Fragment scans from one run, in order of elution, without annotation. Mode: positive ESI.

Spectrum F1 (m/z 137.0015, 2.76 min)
95.009 999
86.992 758
95.998 683
104.014 621
86.003 422
77.986 333
116.007 144
125.008 99
76.998 77
105.012 65
100.983 54
104.999 54
97.000 53
107.002 39
98.013 39
99.004 35
97.997 34
94.986 33

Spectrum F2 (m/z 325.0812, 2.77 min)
307.073 999
206.085 542
263.084 433
205.079 336
159.009 327
187.002 317
171.902 315
186.930 308
180.082 216
216.070 197
277.064 196
207.094 160
221.072 141
217.056 138
251.094 137
279.083 134
193.081 129
179.069 121

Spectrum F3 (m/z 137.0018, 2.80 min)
95.010 999
86.993 893
95.998 692
104.015 487
77.987 297
86.003 256
116.007 155
97.003 109
78.994 74
118.945 72
116.998 52
86.972 51
78.016 48
107.002 40
118.012 39
120.966 37
78.041 30
70.956 28

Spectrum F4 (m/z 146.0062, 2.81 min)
95.009 999
86.992 532
134.921 433
90.946 246
104.014 175
72.937 154
124.991 144
80.013 134
120.934 126
95.996 122
109.953 118
136.915 112
135.921 103
90.909 102
140.944 98
71.927 75
70.957 69
117.910 61

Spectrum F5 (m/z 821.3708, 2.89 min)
207.066 999
175.040 298
369.119 132
208.069 116
147.044 60
467.318 45
79.020 41
119.050 30
141.018 29
449.304 29
176.041 25
697.294 24
351.108 22
370.121 21

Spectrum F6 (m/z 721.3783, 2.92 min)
79.020 999
301.253 893
145.051 526
283.242 361
85.028 348
127.039 303
163.060 302
97.027 173
302.257 129
325.113 123
189.161 120
257.231 109
319.262 105
99.044 102
175.148 85
80.024 66
149.136 58
227.168 53

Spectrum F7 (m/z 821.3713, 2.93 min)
207.066 999
175.038 330
467.317 329
147.044 127
141.018 120
369.119 119
283.171 87
449.306 83
79.020 61
351.104 60
208.066 60
95.086 53
187.147 53
209.073 50
135.118 48
339.235 48
111.082 42
157.096 36

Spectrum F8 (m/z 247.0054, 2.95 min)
159.006 999
187.003 851
186.928 724
171.905 656
143.012 648
143.984 400
168.920 340
168.991 328
125.001 301
153.893 272
189.913 239
140.997 203
108.913 121
99.006 101
204.937 73
171.974 64
167.000 63
182.021 54

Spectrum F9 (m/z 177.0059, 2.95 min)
95.009 999
104.014 472
96.002 322
86.003 236
116.006 202
118.000 157
86.998 134
105.013 127
97.003 119
117.004 118
147.007 82
125.012 79
108.996 78
87.999 49
126.009 46
146.009 46
76.998 42
91.055 40

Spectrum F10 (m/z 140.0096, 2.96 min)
97.008 999
78.997 609
99.002 418
117.014 166
124.966 163
125.971 140
125.951 124
95.998 123
110.009 114
78.960 99
126.997 78
96.973 77
111.003 77
105.013 76
108.998 75
107.999 73
76.968 70
106.952 65

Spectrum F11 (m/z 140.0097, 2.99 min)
97.008 999
124.965 544
110.011 526
117.017 481
99.001 390
101.991 334
109.012 308
125.004 270
78.957 264
140.012 257
113.036 254
78.995 189
111.951 189
125.977 188
90.977 163
78.984 156
122.983 122
88.991 112

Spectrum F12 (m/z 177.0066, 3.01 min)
95.009 999
104.014 376
86.002 251
96.007 194
116.006 158
86.993 122
117.003 109
146.007 87
87.999 81
105.012 80
147.006 74
125.013 67
107.002 54
77.000 53
126.009 47
118.000 46
91.054 37
108.995 33

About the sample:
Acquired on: Maxis II HD Bruker q-TOF
Preparation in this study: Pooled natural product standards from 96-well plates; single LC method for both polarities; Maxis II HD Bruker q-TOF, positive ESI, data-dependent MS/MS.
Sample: run type: standard
Title: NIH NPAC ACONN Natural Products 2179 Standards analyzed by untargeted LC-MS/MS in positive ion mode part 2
